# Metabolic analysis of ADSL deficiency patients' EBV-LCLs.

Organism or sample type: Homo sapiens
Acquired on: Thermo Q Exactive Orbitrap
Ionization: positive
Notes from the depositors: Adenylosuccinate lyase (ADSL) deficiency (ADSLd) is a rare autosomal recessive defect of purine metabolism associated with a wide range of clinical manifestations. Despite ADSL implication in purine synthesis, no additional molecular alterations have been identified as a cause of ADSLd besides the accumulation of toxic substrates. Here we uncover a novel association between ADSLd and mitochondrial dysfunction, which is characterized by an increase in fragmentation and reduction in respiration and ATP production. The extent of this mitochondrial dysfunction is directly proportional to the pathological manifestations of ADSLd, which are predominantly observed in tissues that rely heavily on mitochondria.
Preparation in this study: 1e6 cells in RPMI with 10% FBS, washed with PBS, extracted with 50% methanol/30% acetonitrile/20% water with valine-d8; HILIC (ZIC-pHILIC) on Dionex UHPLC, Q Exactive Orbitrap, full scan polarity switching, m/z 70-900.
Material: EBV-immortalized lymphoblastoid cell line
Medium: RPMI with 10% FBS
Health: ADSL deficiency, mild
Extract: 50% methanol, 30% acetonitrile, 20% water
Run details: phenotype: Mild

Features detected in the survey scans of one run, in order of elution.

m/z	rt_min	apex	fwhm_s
144.066	4.87	1.0e5	63
200.201	4.87	9.8e4	62
101.067	4.87	9.3e4	13
153.091	4.87	8.9e4	39
232.154	4.87	8.1e4	25
333.189	4.87	8.0e4	70
234.015	4.89	1.5e5	18
406.203	4.89	1.2e5	75
299.986	4.89	1.0e5	17
226.107	4.89	8.0e4	16
203.139	4.91	2.3e5	23
194.022	4.91	9.1e4	15
151.058	4.91	8.3e4	14
250.988	4.96	1.3e5	71
286.201	4.96	1.0e5	82
139.050	5.00	9.4e5	28
155.054	5.00	5.3e5	13
256.175	5.00	1.4e5	57
135.028	5.00	1.1e5	18
199.108	5.00	8.8e4	24
120.081	5.00	8.1e4	65
332.185	5.02	3.2e5	99
117.139	5.04	5.9e5	16
146.027	5.06	8.2e4	39
223.129	5.10	3.5e5	18
133.076	5.10	8.1e4	27
215.125	5.13	2.9e5	19
185.092	5.13	1.6e5	69
109.101	5.13	8.7e4	30
214.127	5.13	8.2e4	56
244.079	5.15	2.2e5	70
256.059	5.15	1.8e5	77
191.128	5.15	1.1e5	33
222.097	5.15	8.3e4	29
204.087	5.17	2.2e5	86
168.123	5.17	1.4e5	59
147.076	5.17	8.5e4	23
138.055	5.19	2.1e5	44
198.185	5.19	1.3e5	67
191.082	5.19	1.0e5	71
223.169	5.19	7.8e4	56
126.055	5.21	4.4e5	293
129.066	5.21	1.4e5	80
159.076	5.21	1.3e5	46
123.055	5.23	9.6e5	16
81.045	5.23	8.1e5	71
240.142	5.23	3.8e5	102
159.092	5.23	2.1e5	18
240.096	5.23	1.4e5	29
190.050	5.23	9.8e4	61
275.258	5.23	9.6e4	49
196.097	5.23	9.4e4	81
208.119	5.23	8.6e4	38
188.071	5.25	9.2e5	19
152.047	5.25	2.0e5	71
194.048	5.25	1.8e5	33
176.092	5.25	1.8e5	91
156.138	5.25	1.5e5	76
128.107	5.25	1.3e5	65
194.102	5.25	1.3e5	19
115.095	5.25	1.2e5	75
190.957	5.25	1.1e5	43
112.076	5.25	1.1e5	52
130.065	5.25	1.1e5	29
183.102	5.25	1.0e5	76
178.086	5.25	9.9e4	29
101.067	5.25	9.9e4	34
171.105	5.25	8.0e4	36
149.071	5.25	7.9e4	37
199.105	5.27	1.7e5	15
202.107	5.27	1.6e5	95
166.086	5.27	1.4e5	66
175.108	5.27	8.9e4	42
194.129	5.27	8.4e4	88
483.408	5.27	8.3e4	62
262.144	5.27	7.8e4	53
210.170	5.29	1.4e5	72
309.204	5.29	1.1e5	52
224.186	5.29	9.1e4	56
168.946	5.31	3.6e5	76
158.081	5.31	1.8e5	94
239.089	5.31	1.4e5	54
280.165	5.31	1.3e5	61
360.047	5.31	1.2e5	51
170.118	5.34	8.6e5	20
111.117	5.34	6.6e5	233
122.081	5.34	5.5e5	207
98.984	5.34	3.0e5	65
187.108	5.34	2.4e5	33
145.097	5.34	2.3e5	105
172.097	5.34	2.2e5	96
186.124	5.34	1.7e5	90
182.048	5.34	1.3e5	27
229.155	5.34	1.3e5	48
168.066	5.34	1.2e5	55
197.117	5.34	1.1e5	20
139.073	5.34	9.2e4	11
132.066	5.34	9.0e4	63
218.114	5.34	9.0e4	27
182.118	5.34	8.7e4	68
172.170	5.34	8.2e4	49
155.107	5.34	8.1e4	34
237.153	5.36	1.3e5	23
358.050	5.36	1.1e5	62
318.900	5.36	1.0e5	53
214.117	5.36	1.0e5	56
187.999	5.36	9.0e4	53
130.123	5.36	8.5e4	33
199.180	5.38	8.5e4	56
232.108	5.40	8.0e4	29
162.112	5.42	2.2e5	27
172.133	5.42	9.5e4	63
140.070	5.42	8.9e4	19
123.055	5.44	7.0e5	33
205.118	5.44	5.0e5	27
167.107	5.44	9.3e4	58
124.082	5.48	7.8e4	9
430.071	5.51	1.0e5	51
266.075	5.53	1.3e5	19
296.052	5.53	1.3e5	62
336.311	5.53	9.2e4	72
74.060	5.53	8.5e4	49
112.051	5.55	2.1e5	28
274.910	5.55	1.6e5	56
546.487	5.55	9.9e4	87
127.050	5.57	6.2e5	33
244.093	5.57	1.9e5	18
185.129	5.57	1.7e5	82
130.050	5.57	1.2e5	29
113.071	5.57	1.0e5	75
236.113	5.57	8.5e4	74
251.000	5.59	4.0e5	106
200.173	5.59	2.2e5	87
102.068	5.59	1.2e5	17
110.060	5.59	1.2e5	62
237.911	5.59	1.2e5	68
151.087	5.59	7.9e4	74
234.918	5.61	3.5e5	67
217.069	5.61	8.7e4	27
111.067	5.63	3.3e5	224
134.118	5.63	1.9e5	32
344.034	5.63	1.9e5	86
296.918	5.63	1.1e5	60
151.032	5.65	1.6e5	79
288.225	5.65	1.1e5	56
540.447	5.65	9.4e4	58
204.134	5.65	8.1e4	23
284.134	5.70	1.1e5	35
218.110	5.70	8.6e4	20
101.068	5.70	7.9e4	13
173.092	5.72	5.2e5	39
279.159	5.72	2.9e5	108
276.196	5.72	1.9e5	84
103.087	5.72	9.9e4	70
177.055	5.74	1.0e5	58
181.122	5.74	8.7e4	37
237.170	5.78	1.0e5	51
149.100	5.78	9.9e4	30
362.023	5.78	8.7e4	66
101.075	5.78	7.8e4	9
72.081	5.80	3.3e5	8
139.050	5.80	1.1e5	6
167.095	5.80	9.5e4	28
611.184	5.80	8.1e4	88
212.128	5.82	1.2e5	25
142.117	5.82	9.0e4	76
174.039	5.84	3.8e5	18
152.057	5.84	2.8e5	15
158.118	5.84	1.6e5	41
117.066	5.84	9.8e4	54
172.110	5.84	9.0e4	43
134.081	5.86	1.2e5	26
72.081	5.89	5.6e5	5
126.121	5.89	1.4e5	6
161.092	5.89	1.1e5	56
273.134	5.89	9.1e4	16
215.102	5.89	8.4e4	48
190.013	5.89	8.4e4	9
102.068	5.89	8.4e4	23
212.103	5.91	2.2e5	43
316.057	5.91	1.2e5	15
264.159	5.91	1.1e5	13
217.118	5.91	1.1e5	41
228.084	5.91	1.0e5	9
184.097	5.91	9.8e4	14
212.106	5.93	2.5e5	54
222.170	5.93	1.2e5	26
320.243	5.93	1.2e5	77
199.108	5.93	1.2e5	26
247.129	5.93	1.0e5	18
158.096	5.93	8.5e4	16
383.217	5.95	2.0e5	102
276.064	5.95	1.6e5	21
261.144	5.95	1.1e5	63
211.144	5.95	8.7e4	28
126.149	5.97	3.5e5	10
335.158	5.97	2.3e5	54
101.107	5.97	1.6e5	89
188.054	5.97	1.2e5	14
381.188	5.97	1.2e5	18
251.175	5.97	1.1e5	21
120.091	5.97	1.1e5	13
412.351	5.97	1.1e5	24
365.207	5.97	1.0e5	18
220.118	5.97	1.0e5	6
296.150	5.97	1.0e5	13
244.118	5.97	9.9e4	11
202.043	5.97	8.9e4	15
203.139	5.99	5.5e5	28
126.130	5.99	3.7e5	16
212.087	5.99	3.4e5	23
214.099	5.99	3.4e5	39
256.165	5.99	2.4e5	89
337.224	5.99	2.4e5	18
356.218	5.99	1.8e5	19
170.081	5.99	1.4e5	92
155.082	5.99	1.2e5	71
476.306	5.99	1.2e5	6
143.118	5.99	1.1e5	8
212.081	5.99	1.0e5	36
118.091	5.99	1.0e5	32
101.068	5.99	9.9e4	6
212.124	5.99	9.3e4	16
394.189	5.99	9.3e4	24
166.072	5.99	9.1e4	13
120.066	5.99	8.5e4	10
211.108	5.99	8.0e4	21
252.159	5.99	8.0e4	33
72.081	6.01	8.5e5	14
126.131	6.01	8.2e5	9
206.102	6.01	3.9e5	38
144.102	6.01	3.7e5	30
126.128	6.01	2.3e5	5
98.984	6.01	2.3e5	6
188.092	6.01	1.7e5	82
140.068	6.01	1.5e5	13
118.082	6.01	1.4e5	16
342.202	6.01	1.2e5	25
257.074	6.01	1.0e5	14
312.180	6.01	1.0e5	6
246.133	6.01	9.6e4	92
172.170	6.01	9.4e4	15
210.093	6.03	4.7e5	20
126.175	6.03	2.8e5	16
126.144	6.03	2.6e5	19
126.097	6.03	2.4e5	13
224.128	6.03	1.9e5	30
126.125	6.03	1.8e5	18
154.134	6.03	1.1e5	19
212.109	6.03	1.1e5	28
218.102	6.03	1.1e5	47
170.100	6.05	4.8e5	19
103.125	6.05	4.4e5	20
508.347	6.05	3.2e5	23
159.113	6.05	2.9e5	21
317.211	6.05	2.0e5	11
215.094	6.05	1.7e5	25
760.583	6.05	1.5e5	21
438.304	6.05	1.2e5	10
149.117	6.05	1.1e5	16
226.107	6.05	9.3e4	11
366.284	6.05	8.6e4	21
130.086	6.07	6.6e5	24
452.137	6.07	4.0e5	24
212.084	6.07	3.1e5	30
193.095	6.07	2.8e5	59
220.106	6.07	1.6e5	19
456.131	6.07	1.3e5	19
168.069	6.07	1.1e5	16
79.125	6.10	2.9e5	20
212.064	6.10	1.5e5	18
203.103	6.12	1.7e5	34
198.112	6.12	1.6e5	13
216.123	6.12	1.2e5	29
154.086	6.12	1.1e5	10
126.154	6.12	1.1e5	13
126.142	6.14	7.0e5	11
127.133	6.14	4.8e5	18
126.151	6.14	3.1e5	11
126.127	6.14	2.0e5	6
212.128	6.14	1.3e5	6
210.112	6.14	1.2e5	6
288.253	6.14	1.1e5	31
509.349	6.14	1.1e5	14
422.184	6.14	9.5e4	12
268.154	6.14	8.4e4	100
126.123	6.16	3.6e5	8
229.118	6.16	1.0e5	8
211.127	6.16	8.8e4	10
191.111	6.18	2.6e5	99
401.247	6.18	1.1e5	21
228.059	6.18	1.1e5	8
270.181	6.18	1.1e5	11
338.161	6.18	1.0e5	19
365.252	6.18	7.8e4	19
294.032	6.20	9.9e4	20
220.182	6.20	9.8e4	10
236.113	6.20	9.4e4	9
170.129	6.20	8.7e4	6
245.150	6.22	1.2e5	16
200.201	6.22	9.4e4	10
223.169	6.22	8.8e4	16
181.008	6.22	8.2e4	19
302.147	6.22	8.0e4	9
194.102	6.24	4.9e5	24
98.984	6.24	2.5e5	14
468.389	6.24	2.1e5	100
215.125	6.24	1.7e5	8
306.181	6.24	1.7e5	33
139.050	6.24	1.6e5	8
229.141	6.24	1.4e5	13
244.129	6.24	1.2e5	10
185.165	6.24	1.1e5	15
109.076	6.26	1.2e5	13
196.097	6.26	1.0e5	8
116.035	6.28	1.8e5	10
351.991	6.30	9.7e4	8
780.633	6.32	1.3e5	7
111.044	6.32	1.1e5	9
221.138	6.32	1.0e5	9
131.162	6.35	1.3e5	15
366.050	6.37	8.2e4	11
442.071	6.39	5.8e5	25
349.994	6.39	1.7e5	14
116.079	6.43	9.1e5	15
81.045	6.43	8.7e5	68
160.097	6.43	7.3e5	36
139.018	6.43	4.2e5	25
192.074	6.43	3.6e5	15
446.065	6.43	2.5e5	13
217.993	6.43	2.2e5	14
171.096	6.43	2.1e5	9
255.966	6.43	2.1e5	6
98.984	6.43	2.1e5	9
201.061	6.43	1.9e5	8
297.080	6.45	1.4e5	20
537.165	6.47	7.8e4	19
275.097	6.49	1.9e5	16
445.164	6.51	3.4e5	16
304.299	6.51	2.3e5	8
125.107	6.51	2.2e5	11
273.167	6.51	2.2e5	14
116.375	6.51	1.2e5	23
443.074	6.51	9.2e4	16
91.979	6.51	8.1e4	28
253.116	6.53	5.4e5	19
115.968	6.53	3.8e5	21
498.280	6.53	3.7e5	25
444.068	6.55	6.3e5	23
329.163	6.55	8.0e4	16
333.056	6.58	2.9e5	18
196.080	6.58	2.6e5	13
98.060	6.58	2.6e5	13
309.148	6.60	8.5e5	23
116.055	6.60	7.7e5	21
119.078	6.60	2.4e5	23
562.409	6.60	8.7e4	15
156.102	6.62	1.0e6	21
116.038	6.62	7.3e5	13
115.767	6.62	1.8e5	18
82.053	6.64	7.3e5	58
80.948	6.64	4.0e5	52
136.022	6.64	3.7e5	263
212.105	6.64	3.6e5	13
214.099	6.64	3.1e5	34
212.063	6.64	1.8e5	8
116.106	6.66	9.8e5	9
198.089	6.66	1.9e5	19
94.065	6.66	1.7e5	15
407.098	6.66	9.7e4	33
354.202	6.68	8.0e5	33
253.969	6.70	2.6e5	11
80.131	6.70	2.3e5	5
98.984	6.70	1.8e5	5
154.026	6.70	1.5e5	19
118.071	6.70	1.1e5	14
212.084	6.72	3.3e5	16
215.094	6.72	1.9e5	23
116.092	6.72	1.6e5	10
116.048	6.74	2.3e5	9
275.952	6.74	2.2e5	15
355.206	6.74	1.7e5	30
277.949	6.76	1.8e5	11
714.027	6.76	1.7e5	20
156.984	6.76	1.3e5	18
179.128	6.76	1.2e5	6
171.109	6.76	1.0e5	11
660.062	6.78	1.2e5	13
306.081	6.78	1.1e5	14
537.165	6.78	9.9e4	14
117.068	6.81	8.0e5	9
501.054	6.81	4.1e5	14
499.057	6.81	3.8e5	18
707.075	6.81	3.0e5	18
123.092	6.81	2.7e5	219
720.019	6.81	2.5e5	16
503.051	6.81	1.6e5	11
342.044	6.81	1.6e5	11
656.069	6.81	1.2e5	4
607.060	6.81	1.1e5	11
